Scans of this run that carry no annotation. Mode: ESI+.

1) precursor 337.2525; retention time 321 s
mass_to_charge <- c(81.070, 95.086, 107.086, 119.086, 143.086, 145.102, 159.117, 171.117, 199.148, 209.133, 211.148, 213.164, 223.148, 225.164, 227.144, 229.159, 237.164, 255.174, 293.226, 309.258, 319.242, 337.256)
rel_int <- c(7, 12, 9, 7, 8, 16, 12, 8, 11, 27, 7, 7, 9, 9, 18, 6, 10, 20, 9, 17, 48, 100)

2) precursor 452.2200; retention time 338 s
mass_to_charge <- c(307.115, 333.130, 335.146, 409.181, 411.198, 412.201, 429.210, 429.268, 430.213)
rel_int <- c(7, 8, 23, 8, 50, 8, 100, 4, 11)

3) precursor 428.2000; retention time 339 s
mass_to_charge <- c(174.990, 203.022, 293.099, 335.146, 336.153, 348.156, 350.172, 352.185, 366.167, 369.152, 373.168, 382.161, 384.174, 385.182, 396.177, 398.192, 408.177, 410.193, 411.198, 426.187, 428.202)
rel_int <- c(46, 11, 4, 10, 4, 12, 25, 39, 5, 4, 100, 4, 4, 15, 15, 4, 16, 26, 33, 17, 71)

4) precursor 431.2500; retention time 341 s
mass_to_charge <- c(174.991, 176.985, 373.168, 374.172, 375.163, 395.225, 413.237, 414.240, 431.246)
rel_int <- c(6, 8, 7, 7, 18, 11, 100, 11, 93)

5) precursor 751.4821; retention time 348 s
mass_to_charge <- c(60.090, 70.099, 86.097, 272.225, 667.515, 679.462, 680.461, 751.485)
rel_int <- c(6, 6, 11, 9, 9, 83, 10, 100)

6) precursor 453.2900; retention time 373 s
mass_to_charge <- c(51.939, 121.039, 128.032, 172.178, 256.765, 313.274, 319.392, 366.262, 435.285, 453.294)
rel_int <- c(2, 2, 18, 3, 3, 12, 3, 21, 5, 100)

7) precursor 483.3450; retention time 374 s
mass_to_charge <- c(66.034, 184.073, 187.872, 277.178, 333.240, 383.401)
rel_int <- c(14, 16, 16, 17, 100, 19)

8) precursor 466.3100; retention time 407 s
mass_to_charge <- c(143.057, 263.051, 317.246, 466.305)
rel_int <- c(4, 4, 54, 100)

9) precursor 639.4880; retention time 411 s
mass_to_charge <- c(321.210, 339.221, 340.224, 357.232, 358.244, 375.241, 639.494)
rel_int <- c(43, 100, 5, 69, 6, 5, 13)

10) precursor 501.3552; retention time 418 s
mass_to_charge <- c(59.050, 105.146, 131.071, 501.355)
rel_int <- c(10, 4, 7, 100)

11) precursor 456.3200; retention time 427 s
mass_to_charge <- c(115.037, 321.277, 322.279, 456.322)
rel_int <- c(10, 50, 5, 100)

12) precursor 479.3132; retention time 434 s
mass_to_charge <- c(94.102, 113.034, 126.022, 198.182, 241.283, 246.100, 319.240, 479.317)
rel_int <- c(5, 5, 32, 6, 6, 5, 7, 100)

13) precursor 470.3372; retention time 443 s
mass_to_charge <- c(55.921, 80.991, 89.000, 162.982, 184.951, 213.089, 306.845, 321.276, 470.337)
rel_int <- c(2, 2, 3, 2, 2, 3, 2, 52, 100)

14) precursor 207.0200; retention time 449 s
mass_to_charge <- c(115.964, 116.972, 133.975, 165.991, 184.002)
rel_int <- c(100, 7, 47, 7, 12)

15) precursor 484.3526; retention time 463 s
mass_to_charge <- c(321.277, 322.281, 484.353)
rel_int <- c(39, 5, 100)

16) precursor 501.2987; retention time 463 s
mass_to_charge <- c(68.893, 501.296)
rel_int <- c(7, 100)

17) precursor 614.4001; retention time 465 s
mass_to_charge <- c(55.935, 90.948, 151.977, 165.972, 255.068, 256.076, 264.081, 275.072, 277.089, 278.096, 289.089, 291.106, 295.099, 332.144, 334.160, 335.165)
rel_int <- c(11, 9, 8, 9, 9, 4, 8, 13, 17, 13, 4, 4, 14, 17, 100, 12)

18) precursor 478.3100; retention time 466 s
mass_to_charge <- c(81.107, 98.926, 123.081, 126.022, 315.229, 348.015, 437.097, 478.307)
rel_int <- c(5, 5, 5, 8, 43, 5, 6, 100)

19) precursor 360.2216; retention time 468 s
mass_to_charge <- c(319.195, 320.198, 337.206, 338.211)
rel_int <- c(77, 9, 100, 12)

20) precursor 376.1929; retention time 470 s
mass_to_charge <- c(123.044, 331.137, 332.141, 333.151, 334.160, 335.166, 336.169, 353.179)
rel_int <- c(17, 4, 5, 27, 27, 100, 5, 27)

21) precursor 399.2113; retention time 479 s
mass_to_charge <- c(50.011, 57.070, 69.932, 79.872, 156.138, 396.725, 399.212)
rel_int <- c(5, 48, 5, 6, 8, 7, 100)

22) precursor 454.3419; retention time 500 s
mass_to_charge <- c(101.965, 125.838, 172.050, 222.043, 293.054, 305.281, 323.738, 333.849, 441.471, 454.342)
rel_int <- c(1, 1, 14, 1, 1, 10, 1, 1, 1, 100)

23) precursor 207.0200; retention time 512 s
mass_to_charge <- c(115.964, 116.972, 133.975, 156.991, 165.991, 184.001)
rel_int <- c(100, 5, 46, 4, 6, 13)

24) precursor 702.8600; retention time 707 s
mass_to_charge <- c(90.977, 158.964, 226.952, 362.927)
rel_int <- c(49, 55, 100, 15)

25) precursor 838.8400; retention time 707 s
mass_to_charge <- c(90.977, 158.964, 226.952, 294.938, 362.927, 430.915)
rel_int <- c(42, 49, 100, 5, 19, 11)

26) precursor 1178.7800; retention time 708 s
mass_to_charge <- c(90.977, 158.964, 226.952, 362.927, 430.914)
rel_int <- c(32, 38, 100, 16, 13)

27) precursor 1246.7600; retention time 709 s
mass_to_charge <- c(90.977, 158.964, 226.952, 362.928, 430.915, 581.315)
rel_int <- c(24, 33, 100, 17, 8, 4)

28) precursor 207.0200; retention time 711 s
mass_to_charge <- c(115.964, 116.972, 133.975, 156.991, 165.991, 184.002)
rel_int <- c(100, 7, 43, 4, 6, 12)

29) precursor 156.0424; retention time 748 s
mass_to_charge <- c(53.940, 72.937, 74.097, 86.973, 88.953, 90.948, 96.938, 102.948, 108.958, 113.964, 115.964, 126.956, 130.063, 131.974, 132.959, 133.950, 137.964, 141.959, 144.966, 150.969, 151.961, 156.042)
rel_int <- c(15, 50, 19, 3, 3, 28, 6, 3, 4, 65, 3, 18, 13, 45, 21, 11, 4, 4, 12, 4, 4, 100)

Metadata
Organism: Mus musculus
Instrument: Q Exactive
Run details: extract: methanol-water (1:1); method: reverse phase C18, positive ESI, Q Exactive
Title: ABX 3D Mouse Plates 1-16
